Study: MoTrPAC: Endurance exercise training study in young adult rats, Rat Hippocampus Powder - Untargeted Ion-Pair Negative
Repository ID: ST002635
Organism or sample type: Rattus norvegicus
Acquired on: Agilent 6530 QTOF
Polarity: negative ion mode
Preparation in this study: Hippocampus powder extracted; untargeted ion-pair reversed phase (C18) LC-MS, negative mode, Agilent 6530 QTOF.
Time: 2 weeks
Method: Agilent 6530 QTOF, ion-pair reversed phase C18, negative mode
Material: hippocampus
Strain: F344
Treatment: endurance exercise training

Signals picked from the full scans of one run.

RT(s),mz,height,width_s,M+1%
843,1169.061,1.6e3,12,87
843,1157.047,1.4e3,13,-
843,971.044,1.4e3,19,-
843,995.047,1.2e3,7,-
843,997.028,1.2e3,16,-
843,1007.040,1.1e3,14,-
843,1004.026,1.1e3,15,-
843,919.028,1.1e3,9,-
843,1009.043,1.1e3,12,-
844,1123.017,1.9e3,18,-
844,1195.056,1.9e3,18,-
844,542.314,1.5e3,10,-
844,1156.070,1.3e3,9,-
844,402.297,1.3e3,19,-
844,991.032,1.2e3,7,-
844,1003.042,1.2e3,13,-
844,718.021,1.0e3,8,-
845,484.277,2.8e3,20,-
845,1163.062,2.1e3,10,-
845,1151.051,1.9e3,19,-
845,1137.051,1.9e3,20,60
845,1107.046,1.8e3,13,-
845,366.199,1.8e3,8,-
845,1087.051,1.7e3,13,-
845,985.018,1.4e3,5,-
845,1035.045,1.4e3,28,-
845,1130.058,1.3e3,17,-
845,967.034,1.2e3,5,86
845,911.009,1.0e3,15,-
846,741.809,3.8e3,80,-
846,303.203,2.7e3,10,-
846,1141.050,1.9e3,12,-
846,1191.063,1.8e3,15,66
846,1167.065,1.8e3,13,-
846,1169.051,1.7e3,16,-
846,1073.050,1.6e3,14,-
846,1109.049,1.5e3,17,-
846,1047.036,1.5e3,20,-
846,390.000,1.3e3,17,-
846,1097.040,1.3e3,20,-
846,1045.049,1.3e3,13,-
846,1160.065,1.1e3,14,-
847,1096.053,1.5e3,8,-
847,934.050,1.0e3,8,-
848,472.260,2.5e3,9,-
848,1103.049,2.1e3,10,-
848,1123.039,2.0e3,13,-
848,1053.047,2.0e3,11,-
848,1153.058,2.0e3,17,-
848,1189.053,2.0e3,17,-
848,1121.048,2.0e3,16,-
848,1079.045,1.9e3,12,-
848,1049.036,1.9e3,7,-
848,1093.045,1.8e3,14,-
848,1038.037,1.8e3,17,79
848,1174.078,1.6e3,7,-
848,1099.041,1.6e3,8,89
848,1120.058,1.6e3,10,-
848,1023.040,1.6e3,8,-
848,1005.037,1.5e3,15,-
848,1078.043,1.5e3,6,-
848,1112.051,1.5e3,14,-
848,1059.049,1.4e3,21,-
848,1000.058,1.4e3,8,-
848,995.029,1.1e3,8,-
848,1022.056,1.1e3,6,-
848,485.280,1.1e3,12,-
849,656.831,3.3e3,54,-
849,467.286,3.1e3,20,-
849,1105.047,2.2e3,18,-
849,1181.055,2.1e3,18,-
849,868.059,1.9e3,11,-
849,1029.037,1.7e3,10,-
849,1011.042,1.6e3,18,-
849,1020.042,1.5e3,8,-
849,1081.047,1.5e3,19,-
849,1015.037,1.4e3,17,-
849,1055.043,1.4e3,17,-
849,1027.034,1.4e3,9,-
849,1043.043,1.4e3,18,-
849,962.052,1.4e3,8,-
849,979.033,1.4e3,7,-
849,1031.047,1.3e3,17,-
849,989.038,1.3e3,13,-
849,906.044,1.1e3,8,-
850,1067.045,2.2e3,13,72
850,1171.045,2.1e3,8,-
850,1197.057,2.1e3,16,71
850,1177.058,2.0e3,18,-
850,1117.049,1.9e3,12,-
850,1161.056,1.8e3,18,-
850,1083.045,1.8e3,18,-
850,1195.030,1.7e3,8,-
850,1133.054,1.7e3,19,93
850,1088.061,1.7e3,16,-
850,1063.046,1.6e3,17,-
850,1095.051,1.6e3,8,-
850,1075.044,1.6e3,21,82
850,1142.058,1.5e3,16,-
850,1127.055,1.5e3,21,-
850,1196.066,1.5e3,7,-
850,1148.058,1.4e3,13,-
850,954.059,1.4e3,15,-
850,1072.060,1.4e3,11,-
850,1082.066,1.3e3,12,-
850,1108.066,1.3e3,17,-
850,1033.042,1.3e3,16,-
850,1001.033,1.1e3,11,-
850,993.027,1.1e3,11,-
850,63.992,1.0e3,13,-
851,1036.044,1.3e3,8,-
851,1058.037,1.1e3,7,-
851,1010.045,1.1e3,13,-
852,130.940,3.8e3,9,-
852,996.710,3.4e3,8,-
852,1161.025,2.1e3,9,-
852,1109.008,2.1e3,8,-
852,1173.018,2.1e3,9,-
852,391.278,2.1e3,9,-
852,1035.009,1.9e3,9,-
852,1189.022,1.7e3,9,-
852,1009.007,1.5e3,7,-
852,1040.051,1.5e3,19,-
852,407.253,1.3e3,9,-
852,958.008,1.1e3,9,-
852,926.015,1.0e3,13,-
853,1090.066,1.9e3,9,-
853,1154.055,1.7e3,16,-
853,1100.030,1.5e3,9,-
853,1094.057,1.5e3,14,-
853,1128.067,1.3e3,20,-
854,571.833,2.3e3,7,-
854,1012.012,1.9e3,7,-
854,1107.013,1.8e3,9,-
854,1197.016,1.8e3,9,78
854,953.006,1.7e3,8,-
854,1048.013,1.7e3,9,-
854,970.008,1.6e3,8,-
854,1006.018,1.4e3,6,-
854,946.997,1.1e3,5,-
854,972.009,1.1e3,5,-
854,141.012,1.0e3,8,-
855,426.222,3.1e3,6,-
855,1193.020,2.2e3,9,-
855,1191.012,2.0e3,9,-
855,1080.026,2.0e3,12,-
855,1196.030,2.0e3,9,-
855,1094.025,1.9e3,37,97
855,1099.012,1.8e3,8,-
855,132.919,1.8e3,9,-
855,1088.020,1.8e3,8,-
855,1023.003,1.7e3,14,-
855,1156.024,1.7e3,8,-
855,1038.019,1.7e3,7,-
855,231.936,1.2e3,8,-
855,960.016,1.1e3,9,-
856,1143.013,2.4e3,8,-
856,1183.014,2.1e3,9,-
856,1127.005,2.1e3,8,69
856,1163.010,2.0e3,6,-
856,1110.019,2.0e3,6,108
856,1159.012,1.9e3,9,-
856,1149.011,1.9e3,19,-
856,1184.997,1.9e3,8,-
856,1137.006,1.9e3,5,-
856,1158.024,1.9e3,9,-
856,573.293,1.8e3,8,-
856,1062.021,1.8e3,9,-
856,1122.023,1.8e3,8,-
856,1054.018,1.7e3,6,-
856,1101.012,1.7e3,8,-
856,1105.009,1.7e3,14,-
856,1090.023,1.7e3,9,-
856,1093.010,1.7e3,6,-
856,1076.022,1.6e3,10,-
856,1020.992,1.6e3,8,-
856,976.991,1.5e3,9,-
856,1003.005,1.4e3,8,-
856,415.340,1.3e3,7,-
856,972.994,1.3e3,7,-
856,996.998,1.2e3,5,-
856,933.999,1.2e3,8,-
856,928.009,1.1e3,7,-
857,1147.013,2.4e3,9,-
857,640.383,2.1e3,6,-
857,468.273,1.9e3,9,-
857,1071.013,1.9e3,6,-
857,1171.014,1.9e3,8,-
857,1117.006,1.9e3,8,-
857,1180.021,1.9e3,8,-
857,1146.037,1.8e3,13,-
857,1034.013,1.8e3,9,-
857,1175.009,1.8e3,8,-
857,1138.028,1.7e3,13,-
857,1083.017,1.7e3,22,-
857,1162.033,1.7e3,9,-
857,1154.023,1.6e3,9,-
857,1018.023,1.6e3,6,-
857,1027.003,1.6e3,9,-
857,434.274,1.6e3,5,-
857,1192.040,1.5e3,15,-
857,1064.018,1.5e3,8,-
857,1046.030,1.5e3,11,-
857,225.179,1.5e3,8,-
857,978.009,1.4e3,6,-
857,991.009,1.4e3,9,90
857,1029.007,1.4e3,24,-
857,999.010,1.4e3,8,89
857,976.019,1.4e3,14,-
857,1031.014,1.3e3,21,-
857,112.982,1.2e3,6,-
857,986.021,1.2e3,9,-
857,469.270,1.1e3,11,-
857,469.015,1.1e3,9,-
857,966.009,1.1e3,6,-
858,1097.047,2.1e3,9,-
858,1032.045,1.5e3,9,-
858,1024.042,1.3e3,20,-
859,484.262,3.6e3,9,40
859,572.295,3.6e3,9,-
859,389.297,3.4e3,9,-
859,472.247,2.6e3,9,-
859,494.317,2.2e3,14,-
859,1194.024,2.0e3,5,-
859,1136.022,1.9e3,9,-
859,1087.012,1.8e3,9,-
859,471.987,1.8e3,8,-
859,974.017,1.8e3,23,-
859,1177.017,1.8e3,8,-
859,1174.028,1.7e3,9,-
859,542.300,1.5e3,8,-
859,570.313,1.3e3,8,-
859,1025.002,1.3e3,5,-
860,1014.019,1.6e3,6,-
861,1134.057,2.0e3,8,-
861,1110.052,1.6e3,6,-
861,1123.034,1.5e3,6,-
861,1040.047,1.5e3,6,-
861,982.035,1.4e3,8,-
861,970.036,1.2e3,11,-
862,727.583,1.0e3,6,-
863,678.450,5.0e3,6,-
863,79.957,2.5e3,6,-
863,565.307,2.4e3,7,-
863,1127.036,1.5e3,8,-
863,1077.015,1.4e3,8,-
863,1111.042,1.4e3,4,-
863,1034.039,1.2e3,7,-
863,1049.035,1.2e3,6,-
865,1079.027,1.4e3,5,-
866,605.042,4.5e3,5,-
866,379.145,2.6e3,6,-
866,1130.022,1.8e3,23,-
866,1164.031,1.5e3,28,102
866,1042.015,1.5e3,7,-
866,958.012,1.2e3,8,-
866,1039.022,1.2e3,23,-
866,1047.008,1.2e3,14,-
866,994.999,1.1e3,10,-
866,1065.012,1.1e3,13,-
866,1069.020,1.0e3,9,-
867,801.962,4.2e3,6,-
867,540.289,3.4e3,7,50
867,467.272,2.7e3,9,-
867,1114.016,2.0e3,8,-
867,1170.025,1.8e3,13,-
867,1056.019,1.7e3,22,-
867,988.012,1.7e3,20,-
867,1106.025,1.7e3,20,74
867,1116.017,1.7e3,15,105
867,857.992,1.7e3,7,-
867,978.007,1.6e3,13,76
867,1177.014,1.6e3,20,105
867,1161.016,1.6e3,14,100
867,986.003,1.6e3,13,-
867,1006.012,1.5e3,8,-
867,1050.030,1.5e3,17,-
867,1195.011,1.4e3,13,-
867,1008.020,1.4e3,27,91
867,964.009,1.4e3,21,-
867,1081.010,1.3e3,10,-
867,1023.004,1.3e3,9,-
867,997.003,1.2e3,13,-
867,1121.012,1.2e3,16,-
867,942.010,1.1e3,14,-
868,628.338,4.2e3,8,-
868,584.315,4.1e3,8,-
868,503.369,3.6e3,6,-
868,983.980,3.4e3,14,34
868,672.364,3.4e3,9,-
868,1186.026,2.1e3,14,67
868,499.272,2.1e3,6,38
868,716.389,2.1e3,10,-
868,468.274,2.0e3,14,44
868,412.307,1.9e3,5,-
868,998.012,1.9e3,16,-
868,467.096,1.8e3,6,-
868,498.283,1.8e3,10,-
868,1185.017,1.7e3,13,-
868,581.340,1.6e3,6,-
868,1087.013,1.6e3,8,95
868,1072.017,1.6e3,14,-
868,1010.017,1.6e3,21,-
868,1125.005,1.5e3,10,-
868,1078.010,1.5e3,9,99
868,387.017,1.5e3,13,-
868,1133.016,1.5e3,7,113
868,1112.017,1.4e3,14,-
868,1193.007,1.4e3,14,-
868,1067.016,1.2e3,12,-
868,1097.016,1.2e3,6,-
868,1053.011,1.2e3,14,-
868,1127.013,1.2e3,13,-
868,1037.010,1.2e3,17,-
868,1015.001,1.1e3,13,-
868,989.000,1.1e3,10,-
868,946.001,1.1e3,11,75
868,546.265,1.1e3,6,-
868,954.010,1.1e3,7,-
869,1194.042,1.9e3,24,-
869,1150.034,1.6e3,17,-
869,1020.017,1.5e3,17,-
869,1014.031,1.4e3,7,-
870,475.307,2.7e3,6,-
870,872.004,2.6e3,6,-
870,1148.037,2.0e3,6,-
870,1142.025,1.9e3,24,-
870,1152.018,1.8e3,14,75
870,1174.028,1.8e3,19,-
870,1128.019,1.7e3,15,-
870,1120.027,1.6e3,24,-
870,1104.019,1.6e3,10,-
870,1159.010,1.6e3,6,108
870,1108.013,1.6e3,10,-
870,1102.028,1.6e3,18,-
870,1030.018,1.5e3,23,-
870,1182.035,1.5e3,12,-
870,1034.011,1.5e3,13,71
870,1172.023,1.5e3,10,-
870,1038.015,1.4e3,8,-
870,1004.010,1.4e3,17,-
870,1169.008,1.4e3,9,-
870,1151.017,1.4e3,21,-
870,1012.013,1.4e3,12,-
870,565.343,1.3e3,13,-
870,1123.014,1.3e3,22,-
870,1025.010,1.2e3,10,-
870,976.021,1.1e3,11,-
870,1103.008,1.1e3,14,-
870,996.001,1.1e3,7,-
871,389.301,4.4e3,14,-
871,494.286,2.7e3,9,-
871,586.315,2.6e3,12,34
871,1082.015,2.6e3,11,-
871,205.155,2.1e3,5,-
871,511.278,2.0e3,7,-
871,1156.024,2.0e3,7,80
871,1146.014,2.0e3,14,-
871,1192.040,1.9e3,19,-
871,1048.015,1.9e3,15,-
871,1110.019,1.9e3,12,-
871,542.307,1.7e3,27,-
871,1026.015,1.6e3,18,-
871,1022.018,1.6e3,10,-
871,1132.022,1.6e3,24,-
871,1090.015,1.6e3,9,-
871,1046.013,1.5e3,16,-
871,1191.040,1.5e3,14,-
871,1197.032,1.5e3,4,117
871,1085.024,1.4e3,31,-
871,962.008,1.4e3,14,-
871,1183.022,1.4e3,13,-
871,1113.015,1.4e3,19,-
871,1058.016,1.4e3,14,91
871,952.011,1.1e3,14,-
872,484.266,3.1e3,14,-
872,1162.019,2.0e3,9,72
872,1092.028,1.8e3,8,63
872,1100.014,1.7e3,14,-
872,1070.012,1.7e3,16,-
872,1126.026,1.6e3,20,-
872,1014.011,1.6e3,14,-
872,1052.019,1.4e3,10,-
872,984.998,1.4e3,9,-
872,1073.004,1.3e3,12,-
872,1066.026,1.3e3,8,-
872,1041.015,1.3e3,12,-
872,1021.004,1.3e3,9,-
872,996.017,1.1e3,14,-
872,972.012,1.1e3,16,-
872,727.573,1.0e3,14,-
873,489.354,2.2e3,14,-
873,886.023,2.1e3,8,-
873,1122.024,1.9e3,19,-
873,1062.011,1.8e3,12,65
873,1140.019,1.8e3,7,-
873,1096.019,1.7e3,18,-
873,1098.025,1.6e3,7,-
873,982.008,1.3e3,7,-
873,1115.020,1.1e3,6,-
